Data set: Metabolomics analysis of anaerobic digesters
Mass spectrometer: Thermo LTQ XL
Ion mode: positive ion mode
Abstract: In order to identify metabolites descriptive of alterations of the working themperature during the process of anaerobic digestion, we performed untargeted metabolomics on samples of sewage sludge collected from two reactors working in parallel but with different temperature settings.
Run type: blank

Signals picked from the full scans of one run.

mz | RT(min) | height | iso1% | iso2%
287.116 | 17.41 | 7.6e4 | 12 | -
172.907 | 17.41 | 8.2e3 | - | -
158.985 | 17.43 | 1.4e4 | - | -
206.991 | 17.43 | 1.4e4 | - | -
167.964 | 17.43 | 1.1e4 | - | -
146.099 | 17.43 | 1.0e4 | - | -
223.005 | 17.43 | 7.8e3 | - | -
158.986 | 17.44 | 1.7e4 | - | -
507.328 | 17.44 | 1.1e4 | - | -
131.162 | 17.44 | 9.9e3 | - | -
378.321 | 17.44 | 9.1e3 | - | -
251.185 | 17.44 | 7.4e3 | - | -
200.105 | 17.44 | 6.8e3 | - | -
474.974 | 17.46 | 1.2e4 | - | -
166.114 | 17.46 | 1.1e4 | - | -
391.224 | 17.46 | 7.6e3 | - | -
112.895 | 17.47 | 2.6e4 | - | -
358.368 | 17.47 | 1.1e4 | - | -
256.952 | 17.47 | 9.7e3 | - | -
200.945 | 17.47 | 6.8e3 | - | -
194.620 | 17.47 | 6.7e3 | - | -
64.015 | 17.49 | 1.7e5 | - | -
151.096 | 17.49 | 1.4e4 | - | -
90.525 | 17.49 | 1.0e4 | - | -
524.305 | 17.50 | 1.3e4 | - | -
222.005 | 17.52 | 1.5e4 | - | -
204.141 | 17.52 | 9.9e3 | - | -
365.157 | 17.52 | 7.0e3 | - | -
325.072 | 17.53 | 1.5e4 | - | -
200.014 | 17.53 | 7.1e3 | - | -
567.328 | 17.55 | 2.6e4 | 37 | -
114.091 | 17.55 | 1.6e4 | - | -
406.203 | 17.56 | 9.2e3 | - | -
172.152 | 17.56 | 6.3e3 | - | -
164.107 | 17.59 | 5.4e4 | - | -
200.019 | 17.59 | 2.3e4 | - | -
153.090 | 17.59 | 1.2e4 | - | -
124.086 | 17.59 | 5.9e3 | - | -
59.059 | 17.61 | 3.9e4 | - | -
165.050 | 17.61 | 7.8e3 | - | -
183.061 | 17.61 | 7.7e3 | - | -
612.358 | 17.61 | 7.6e3 | - | -
59.073 | 17.62 | 8.9e3 | - | -
459.351 | 17.62 | 7.6e3 | - | -
219.017 | 17.63 | 2.8e5 | - | -
287.116 | 17.63 | 7.1e4 | 16 | -
168.122 | 17.63 | 1.2e4 | - | -
298.994 | 17.63 | 1.2e4 | - | -
59.062 | 17.65 | 1.3e4 | - | -
118.086 | 17.66 | 3.0e4 | - | -
217.049 | 17.66 | 2.3e4 | - | -
59.061 | 17.66 | 2.2e4 | - | -
590.425 | 17.66 | 1.2e4 | - | -
81.520 | 17.66 | 1.0e4 | - | -
181.979 | 17.66 | 7.1e3 | - | -
109.076 | 17.66 | 7.1e3 | - | -
286.107 | 17.69 | 1.3e4 | - | -
391.224 | 17.69 | 6.7e3 | - | -
223.006 | 17.69 | 6.0e3 | - | -
241.528 | 17.71 | 1.7e4 | - | -
167.963 | 17.71 | 1.4e4 | - | -
184.045 | 17.71 | 1.1e4 | - | -
139.987 | 17.71 | 1.0e4 | - | -
199.001 | 17.71 | 6.6e3 | - | -
163.132 | 17.72 | 1.2e4 | - | -
200.042 | 17.72 | 1.1e4 | - | -
256.947 | 17.72 | 1.1e4 | - | -
77.071 | 17.74 | 2.0e4 | - | -
98.975 | 17.74 | 1.6e4 | - | -
286.120 | 17.74 | 1.3e4 | - | -
82.970 | 17.74 | 1.0e4 | - | -
200.018 | 17.75 | 2.1e4 | - | -
159.999 | 17.75 | 1.1e4 | - | -
306.263 | 17.75 | 8.9e3 | - | -
356.472 | 17.77 | 1.0e4 | - | -
330.897 | 17.77 | 8.0e3 | - | -
151.096 | 17.78 | 1.3e4 | - | -
256.949 | 17.80 | 8.4e3 | - | -
503.377 | 17.81 | 1.2e4 | - | -
107.055 | 17.81 | 8.4e3 | - | -
81.520 | 17.81 | 7.7e3 | - | -
59.066 | 17.81 | 7.2e3 | - | -
146.093 | 17.83 | 2.0e4 | - | -
243.287 | 17.83 | 1.0e4 | - | -
199.180 | 17.83 | 8.6e3 | - | -
419.277 | 17.84 | 1.3e4 | - | -
124.086 | 17.84 | 9.2e3 | - | -
411.321 | 17.84 | 7.6e3 | - | -
168.123 | 17.84 | 6.9e3 | - | -
178.125 | 17.86 | 2.2e4 | - | -
165.051 | 17.87 | 7.3e3 | - | -
158.996 | 17.89 | 2.0e5 | - | -
56.049 | 17.89 | 6.6e3 | - | -
197.955 | 17.90 | 7.4e3 | - | -
96.921 | 17.90 | 7.2e3 | - | -
183.061 | 17.90 | 7.0e3 | - | -
378.321 | 17.90 | 6.3e3 | - | -
326.066 | 17.92 | 1.7e4 | - | -
165.116 | 17.92 | 1.2e4 | - | -
143.994 | 17.93 | 8.6e3 | - | -
